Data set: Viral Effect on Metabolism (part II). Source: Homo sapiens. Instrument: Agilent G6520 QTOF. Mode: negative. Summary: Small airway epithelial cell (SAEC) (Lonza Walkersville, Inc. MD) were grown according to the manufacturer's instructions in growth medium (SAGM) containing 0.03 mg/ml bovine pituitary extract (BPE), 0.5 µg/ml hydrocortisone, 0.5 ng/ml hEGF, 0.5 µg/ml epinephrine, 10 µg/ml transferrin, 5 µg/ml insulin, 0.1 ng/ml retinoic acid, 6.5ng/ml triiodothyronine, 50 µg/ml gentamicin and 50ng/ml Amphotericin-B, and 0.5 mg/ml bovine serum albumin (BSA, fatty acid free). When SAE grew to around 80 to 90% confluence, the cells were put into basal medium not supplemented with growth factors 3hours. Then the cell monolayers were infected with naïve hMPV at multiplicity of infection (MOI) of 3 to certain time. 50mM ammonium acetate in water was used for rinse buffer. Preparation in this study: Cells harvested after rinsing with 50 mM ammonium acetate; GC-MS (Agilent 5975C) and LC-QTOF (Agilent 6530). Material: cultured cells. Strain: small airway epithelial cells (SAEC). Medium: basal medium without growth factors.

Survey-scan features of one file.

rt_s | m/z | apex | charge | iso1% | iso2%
623 | 236.074 | 1.5e3 | - | - | -
623 | 337.105 | 1.5e3 | - | - | -
623 | 439.049 | 1.4e3 | - | - | -
623 | 426.064 | 1.0e3 | - | - | -
623 | 253.075 | 1.0e3 | - | - | -
624 | 337.051 | 3.0e3 | - | - | -
624 | 275.046 | 2.0e3 | - | - | -
624 | 943.225 | 1.8e3 | 1 | 47 | -
624 | 1121.310 | 1.3e3 | - | - | -
624 | 250.089 | 1.2e3 | - | - | -
624 | 198.967 | 1.1e3 | - | - | -
625 | 403.095 | 3.4e3 | - | - | -
625 | 765.160 | 2.7e3 | - | - | -
625 | 587.085 | 2.6e3 | - | - | -
625 | 849.144 | 2.2e3 | - | - | -
625 | 301.079 | 1.4e3 | - | - | -
625 | 178.056 | 1.4e3 | - | - | -
625 | 825.178 | 1.4e3 | - | - | -
625 | 744.182 | 1.3e3 | - | - | -
625 | 968.203 | 1.3e3 | - | - | -
625 | 923.247 | 1.2e3 | - | - | -
625 | 790.122 | 1.1e3 | - | - | -
625 | 637.133 | 1.0e3 | - | - | -
626 | 693.266 | 2.5e3 | 1 | 36 | -
626 | 1168.297 | 1.6e3 | - | - | -
626 | 1059.295 | 1.0e3 | - | - | -
627 | 535.126 | 2.5e3 | - | - | -
627 | 921.236 | 2.2e3 | 1 | 48 | -
627 | 1027.220 | 1.8e3 | - | - | -
627 | 382.071 | 1.6e3 | - | - | -
627 | 690.394 | 1.3e3 | - | - | -
627 | 219.083 | 1.3e3 | - | - | -
627 | 448.045 | 1.3e3 | - | - | -
628 | 801.215 | 1.9e3 | 1 | 42 | -
628 | 289.074 | 1.8e3 | - | - | -
628 | 841.245 | 1.5e3 | - | - | -
628 | 732.420 | 1.0e3 | - | - | -
628 | 1177.231 | 1.0e3 | - | - | -
628 | 365.263 | 9.9e2 | - | - | -
628 | 769.131 | 9.8e2 | - | - | -
